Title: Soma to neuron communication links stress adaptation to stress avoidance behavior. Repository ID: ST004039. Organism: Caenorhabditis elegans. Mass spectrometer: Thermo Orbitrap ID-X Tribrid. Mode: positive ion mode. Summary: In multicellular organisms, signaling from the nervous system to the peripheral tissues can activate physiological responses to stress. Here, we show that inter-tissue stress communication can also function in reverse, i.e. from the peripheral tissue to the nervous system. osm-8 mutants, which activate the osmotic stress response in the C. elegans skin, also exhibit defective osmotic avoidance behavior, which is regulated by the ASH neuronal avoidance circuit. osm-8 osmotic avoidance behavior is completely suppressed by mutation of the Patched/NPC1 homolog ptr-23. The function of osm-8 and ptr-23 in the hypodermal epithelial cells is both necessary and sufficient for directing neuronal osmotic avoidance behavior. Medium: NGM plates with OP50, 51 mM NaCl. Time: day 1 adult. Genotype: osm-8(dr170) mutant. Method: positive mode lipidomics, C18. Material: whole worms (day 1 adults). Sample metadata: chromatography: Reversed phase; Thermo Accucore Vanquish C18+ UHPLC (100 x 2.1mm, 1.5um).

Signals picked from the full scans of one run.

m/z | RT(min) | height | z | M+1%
828.6474 | 15.96 | 1.9e5 | 1 | 70
804.6112 | 15.96 | 1.8e5 | - | -
742.6555 | 15.99 | 8.5e5 | 1 | 48
636.5561 | 15.99 | 8.0e5 | 1 | 45
664.5875 | 15.99 | 1.4e5 | - | -
327.1413 | 15.99 | 1.1e5 | - | -
796.5851 | 16.01 | 2.9e5 | - | -
766.5738 | 16.01 | 2.8e5 | 1 | 50
740.6395 | 16.01 | 9.4e4 | - | -
511.5083 | 16.04 | 4.2e5 | - | -
835.6897 | 16.06 | 5.8e5 | 1 | 45
773.5893 | 16.06 | 4.5e5 | - | -
520.3114 | 16.06 | 1.4e5 | - | -
692.5590 | 16.06 | 1.2e5 | - | -
684.6134 | 16.06 | 1.1e5 | - | -
327.1801 | 16.06 | 1.0e5 | - | -
712.6448 | 16.09 | 2.1e5 | - | -
490.3010 | 16.09 | 1.7e5 | - | -
271.1541 | 16.09 | 1.2e5 | - | -
272.1493 | 16.09 | 1.2e5 | - | -
538.3222 | 16.09 | 1.1e5 | - | -
443.2251 | 16.09 | 1.0e5 | - | -
315.1803 | 16.09 | 9.4e4 | - | -
831.7031 | 16.11 | 7.1e5 | 1 | 50
691.5844 | 16.11 | 5.9e5 | 1 | 45
772.6205 | 16.11 | 5.5e5 | 1 | 55
756.7073 | 16.11 | 4.0e5 | 1 | 41
404.2278 | 16.11 | 2.0e5 | - | -
433.2543 | 16.11 | 1.3e5 | - | -
364.1966 | 16.11 | 1.2e5 | - | -
776.6157 | 16.14 | 3.1e5 | - | -
864.6476 | 16.14 | 2.8e5 | 1 | 57
1170.6761 | 16.14 | 2.7e5 | 1 | 101
1142.6453 | 16.14 | 2.5e5 | 1 | 103
825.6449 | 16.14 | 2.0e5 | 1 | 53
407.2470 | 16.14 | 1.5e5 | - | -
1183.6715 | 16.14 | 1.5e5 | 1 | 78
1434.1234 | 16.14 | 1.4e5 | - | -
804.6394 | 16.14 | 9.3e4 | - | -
738.5405 | 16.16 | 3.4e5 | 1 | 42
522.3272 | 16.16 | 2.0e5 | - | -
778.5722 | 16.16 | 1.4e5 | - | -
1212.7228 | 16.16 | 1.0e5 | 1 | 70
648.5562 | 16.19 | 1.8e5 | - | -
480.3166 | 16.19 | 1.2e5 | - | -
615.4967 | 16.21 | 1.9e5 | - | -
686.5718 | 16.21 | 1.8e5 | - | -
482.2959 | 16.21 | 1.7e5 | - | -
341.3048 | 16.21 | 1.1e5 | - | -
425.2145 | 16.24 | 9.9e4 | - | -
760.5849 | 16.27 | 8.5e5 | 1 | 45
734.5694 | 16.27 | 8.1e5 | 1 | 40
794.5662 | 16.27 | 2.2e5 | 1 | 53
658.5617 | 16.27 | 1.9e5 | - | -
840.6487 | 16.27 | 1.3e5 | - | -
818.6711 | 16.29 | 6.9e5 | 1 | 55
704.5591 | 16.29 | 2.9e5 | 1 | 43
857.6723 | 16.29 | 1.8e5 | 1 | 42
800.6525 | 16.29 | 1.7e5 | 1 | 46
768.5906 | 16.29 | 1.2e5 | - | -
396.2227 | 16.32 | 1.0e5 | - | -
461.2857 | 16.32 | 9.5e4 | - | -
766.5715 | 16.34 | 7.9e5 | 1 | 46
1488.1731 | 16.34 | 7.0e5 | 1 | 96
1198.0896 | 16.34 | 5.7e5 | 1 | 75
604.5780 | 16.34 | 3.2e5 | - | -
299.2576 | 16.34 | 3.0e5 | - | -
588.5576 | 16.34 | 2.5e5 | - | -
790.6320 | 16.34 | 1.0e5 | - | -
850.6295 | 16.34 | 1.0e5 | - | -
662.5720 | 16.37 | 4.7e5 | 1 | 42
674.5717 | 16.37 | 3.5e5 | 1 | 35
810.6007 | 16.37 | 1.9e5 | - | -
1462.1571 | 16.39 | 7.2e5 | 1 | 101
1436.1414 | 16.39 | 5.2e5 | 1 | 76
824.6128 | 16.39 | 2.2e5 | 1 | 60
761.6160 | 16.39 | 2.1e5 | 1 | 45
805.6796 | 16.39 | 1.7e5 | - | -
796.6187 | 16.39 | 1.3e5 | - | -
740.5565 | 16.42 | 7.4e5 | - | -
983.7270 | 16.44 | 1.5e5 | - | -
822.6006 | 16.49 | 4.8e5 | - | -
770.6864 | 16.52 | 8.1e5 | 1 | 45
705.5637 | 16.52 | 7.7e5 | 1 | 51
784.7026 | 16.52 | 2.8e5 | - | -
726.6242 | 16.52 | 2.5e5 | - | -
580.5664 | 16.52 | 2.0e5 | - | -
1474.1561 | 16.52 | 1.8e5 | 1 | 96
511.5085 | 16.52 | 1.7e5 | - | -
347.2258 | 16.52 | 1.1e5 | - | -
558.5092 | 16.54 | 5.7e5 | - | -
800.6589 | 16.54 | 4.8e5 | 1 | 50
899.7292 | 16.54 | 4.4e5 | 1 | 56
871.6980 | 16.54 | 4.1e5 | - | -
336.2017 | 16.54 | 2.9e5 | - | -
1491.1550 | 16.54 | 1.3e5 | - | -
780.5685 | 16.54 | 1.1e5 | - | -
295.2267 | 16.54 | 1.0e5 | - | -
522.2909 | 16.54 | 9.3e4 | - | -
831.6947 | 16.57 | 4.5e5 | 1 | 46
632.5589 | 16.57 | 4.2e5 | 1 | 44
668.6300 | 16.57 | 3.8e5 | - | -
655.6345 | 16.57 | 2.9e5 | - | -
1482.1234 | 16.57 | 2.9e5 | 1 | 96
267.1591 | 16.57 | 2.1e5 | - | -
788.6278 | 16.57 | 1.9e5 | - | -
448.2541 | 16.57 | 1.9e5 | - | -
255.1591 | 16.57 | 1.8e5 | - | -
704.5592 | 16.57 | 1.8e5 | - | -
774.5385 | 16.57 | 1.2e5 | - | -
532.3115 | 16.57 | 1.0e5 | - | -
548.3065 | 16.57 | 1.0e5 | - | -
512.5036 | 16.57 | 9.5e4 | - | -
583.5408 | 16.59 | 6.4e5 | 1 | 32
770.6056 | 16.59 | 5.1e5 | 1 | 43
798.6003 | 16.59 | 3.7e5 | 1 | 53
790.6323 | 16.59 | 2.6e5 | 1 | 49
295.1903 | 16.59 | 1.7e5 | - | -
768.5893 | 16.59 | 1.6e5 | - | -
345.1908 | 16.59 | 1.0e5 | - | -
518.2957 | 16.59 | 9.5e4 | - | -
437.3454 | 16.62 | 5.7e5 | 1 | 19
547.4696 | 16.62 | 4.0e5 | - | -
612.5937 | 16.62 | 3.9e5 | 1 | 44
568.5298 | 16.62 | 1.6e5 | - | -
394.2434 | 16.62 | 1.6e5 | - | -
629.5122 | 16.64 | 2.7e5 | - | -
652.5876 | 16.64 | 1.8e5 | - | -
409.2631 | 16.64 | 1.1e5 | - | -
664.5850 | 16.67 | 6.6e5 | - | -
430.2798 | 16.67 | 1.9e5 | - | -
410.2747 | 16.67 | 1.3e5 | - | -
674.5717 | 16.70 | 3.2e5 | - | -
809.6505 | 16.70 | 1.7e5 | - | -
565.5665 | 16.72 | 9.0e5 | 1 | 35
610.6243 | 16.72 | 6.4e5 | 1 | 44
786.6004 | 16.72 | 6.1e5 | 1 | 53
776.5796 | 16.72 | 5.3e5 | 1 | 47
804.6111 | 16.72 | 4.4e5 | 1 | 53
832.6865 | 16.72 | 4.3e5 | - | -
1024.7325 | 16.72 | 4.2e5 | 1 | 71
782.5668 | 16.72 | 2.2e5 | - | -
587.5484 | 16.72 | 1.7e5 | - | -
781.5349 | 16.72 | 1.6e5 | - | -
370.2588 | 16.72 | 1.1e5 | - | -
746.6057 | 16.75 | 7.9e5 | 1 | 48
849.7051 | 16.75 | 4.7e5 | 1 | 57
623.6197 | 16.75 | 2.8e5 | - | -
817.6079 | 16.75 | 2.2e5 | - | -
822.6423 | 16.75 | 1.8e5 | 1 | 72
842.6623 | 16.75 | 1.5e5 | - | -
324.2017 | 16.75 | 9.6e4 | - | -
540.5349 | 16.77 | 8.2e5 | 1 | 48
1492.1671 | 16.77 | 5.0e5 | 1 | 108
706.5744 | 16.77 | 3.9e5 | 1 | 58
845.7187 | 16.77 | 1.8e5 | - | -
430.2434 | 16.77 | 1.1e5 | - | -
833.7106 | 16.80 | 2.6e5 | 1 | 57
1486.1547 | 16.80 | 2.6e5 | 1 | 70
782.6490 | 16.80 | 2.5e5 | 1 | 49
733.5504 | 16.80 | 2.1e5 | - | -
777.6490 | 16.80 | 1.8e5 | - | -
591.5707 | 16.80 | 1.7e5 | - | -
329.1960 | 16.80 | 1.2e5 | - | -
790.6303 | 16.82 | 6.6e5 | 1 | 37
548.5036 | 16.82 | 5.7e5 | 1 | 48
449.3375 | 16.82 | 1.9e5 | - | -
1463.1613 | 16.82 | 1.3e5 | - | -
255.1955 | 16.82 | 9.4e4 | - | -
839.6605 | 16.85 | 3.5e5 | 1 | 72
652.5505 | 16.85 | 1.3e5 | - | -
776.5539 | 16.87 | 9.7e4 | - | -
798.6006 | 16.90 | 2.0e5 | - | -
745.6215 | 16.92 | 2.5e5 | - | -
650.5718 | 16.95 | 5.6e5 | 1 | 41
854.6683 | 16.95 | 5.5e5 | 1 | 51
877.7450 | 16.95 | 1.5e5 | - | -
655.5272 | 16.95 | 1.5e5 | - | -
678.6030 | 16.95 | 1.2e5 | - | -
718.5745 | 16.98 | 9.2e5 | 1 | 39
600.5562 | 17.00 | 7.3e5 | - | -
780.5877 | 17.00 | 3.1e5 | 1 | 57
824.6161 | 17.00 | 1.9e5 | 1 | 52
339.2891 | 17.00 | 1.2e5 | - | -
643.5271 | 17.03 | 4.4e5 | 1 | 42
666.6032 | 17.03 | 2.9e5 | 1 | 48
450.4305 | 17.05 | 4.3e5 | - | -
775.6319 | 17.05 | 4.0e5 | 1 | 58
612.5561 | 17.05 | 2.2e5 | 1 | 49
617.5115 | 17.05 | 1.6e5 | 1 | 37
788.6526 | 17.05 | 1.4e5 | - | -
800.6167 | 17.05 | 1.3e5 | - | -
997.7423 | 17.05 | 1.2e5 | - | -
662.5720 | 17.10 | 5.4e5 | - | -
802.6877 | 17.10 | 5.1e5 | - | -
796.5826 | 17.13 | 3.0e5 | 1 | 48
294.1911 | 17.15 | 1.8e5 | - | -
377.2283 | 17.15 | 1.0e5 | - | -
408.2591 | 17.18 | 4.7e5 | - | -
576.5713 | 17.18 | 3.0e5 | - | -
